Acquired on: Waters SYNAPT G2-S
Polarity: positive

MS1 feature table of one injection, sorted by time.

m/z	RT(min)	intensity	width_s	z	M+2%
416.958	1.72	3.6e3	18	-	-
133.076	1.72	3.3e3	11	-	-
270.073	1.72	3.3e3	13	-	-
719.023	1.72	3.2e3	5	-	-
474.916	1.72	2.8e3	14	-	-
685.077	1.72	2.6e3	9	-	-
567.172	1.72	2.6e3	7	-	-
488.892	1.72	2.6e3	17	-	-
101.071	1.72	2.4e3	27	-	-
490.890	1.72	2.2e3	16	-	-
102.055	1.72	1.9e3	26	-	-
705.492	1.72	1.8e3	7	-	-
148.076	1.72	1.6e3	9	-	-
928.183	1.72	1.6e3	37	-	-
573.188	1.72	1.6e3	8	-	-
259.074	1.72	1.5e3	9	-	-
633.431	1.72	1.5e3	32	-	-
441.979	1.72	1.3e3	8	-	-
185.067	1.74	4.4e3	10	-	-
779.146	1.74	3.0e3	23	-	-
383.012	1.74	1.4e3	6	-	-
361.124	1.74	1.3e3	9	-	-
408.361	1.74	1.2e3	16	-	-
167.056	1.74	1.2e3	6	-	-
157.072	1.76	3.2e3	10	-	-
721.500	1.76	2.5e3	43	-	-
837.563	1.76	1.9e3	43	-	-
337.072	1.76	1.9e3	19	-	-
695.430	1.76	1.4e3	11	-	-
539.161	1.76	1.2e3	23	-	-
425.117	1.76	1.1e3	8	-	-
302.988	1.77	6.9e3	10	-	-
815.646	1.77	4.6e3	38	-	-
980.272	1.77	4.5e3	73	-	-
871.706	1.77	3.7e3	26	-	-
983.271	1.77	2.7e3	24	-	-
351.098	1.77	2.2e3	36	-	-
187.096	1.77	2.2e3	24	-	-
793.536	1.77	2.1e3	40	-	-
855.163	1.77	2.1e3	36	-	-
485.300	1.77	2.1e3	37	-	-
927.183	1.77	2.1e3	37	-	-
814.634	1.77	2.0e3	35	-	-
780.243	1.77	1.7e3	23	-	-
677.457	1.77	1.6e3	22	-	-
227.077	1.77	1.6e3	9	-	-
773.599	1.77	1.6e3	5	-	-
804.648	1.77	1.5e3	35	-	-
892.665	1.77	1.4e3	19	-	-
286.113	1.77	1.4e3	10	-	-
775.614	1.77	1.4e3	16	-	-
958.677	1.77	1.4e3	20	-	-
348.133	1.77	1.4e3	13	-	-
1001.200	1.77	1.3e3	32	-	-
457.269	1.79	7.4e3	37	-	-
1097.231	1.79	7.2e3	35	-	-
273.047	1.79	7.2e3	12	-	-
429.238	1.79	6.5e3	38	1	-
907.254	1.79	6.1e3	50	-	-
829.661	1.79	5.1e3	37	1	-
359.073	1.79	5.0e3	17	-	-
409.278	1.79	4.3e3	33	-	-
398.104	1.79	4.3e3	6	-	-
841.662	1.79	4.3e3	36	1	-
831.675	1.79	4.1e3	37	1	-
801.631	1.79	3.2e3	37	-	-
827.646	1.79	2.9e3	37	1	-
1056.289	1.79	2.9e3	48	1	-
859.704	1.79	2.8e3	24	-	-
1054.290	1.79	2.7e3	38	-	-
870.697	1.79	2.6e3	36	-	-
856.681	1.79	2.3e3	36	-	-
999.683	1.79	2.2e3	37	1	-
396.166	1.79	2.2e3	9	-	-
858.697	1.79	2.1e3	59	-	-
818.664	1.79	2.1e3	33	-	-
701.405	1.79	2.0e3	37	-	-
929.714	1.79	1.9e3	23	-	-
985.704	1.79	1.8e3	28	1	-
846.696	1.79	1.8e3	38	-	-
425.156	1.79	1.8e3	5	-	-
839.645	1.79	1.7e3	30	-	-
881.693	1.79	1.7e3	6	-	-
923.740	1.79	1.5e3	16	-	-
896.709	1.79	1.4e3	6	-	-
693.617	1.79	1.4e3	39	-	-
790.633	1.79	1.4e3	19	-	-
381.108	1.79	1.3e3	20	-	-
205.060	1.79	1.3e3	9	-	-
1146.748	1.79	1.1e3	23	-	-
197.066	1.81	8.2e3	11	1	-
182.067	1.81	6.9e3	18	-	-
908.252	1.81	5.7e3	48	1	-
266.138	1.81	5.0e3	39	-	-
321.117	1.81	3.4e3	17	-	-
844.681	1.81	3.1e3	36	-	-
277.104	1.81	3.0e3	40	-	-
721.486	1.81	2.7e3	16	-	-
502.144	1.81	2.2e3	6	-	-
281.050	1.81	1.9e3	58	-	-
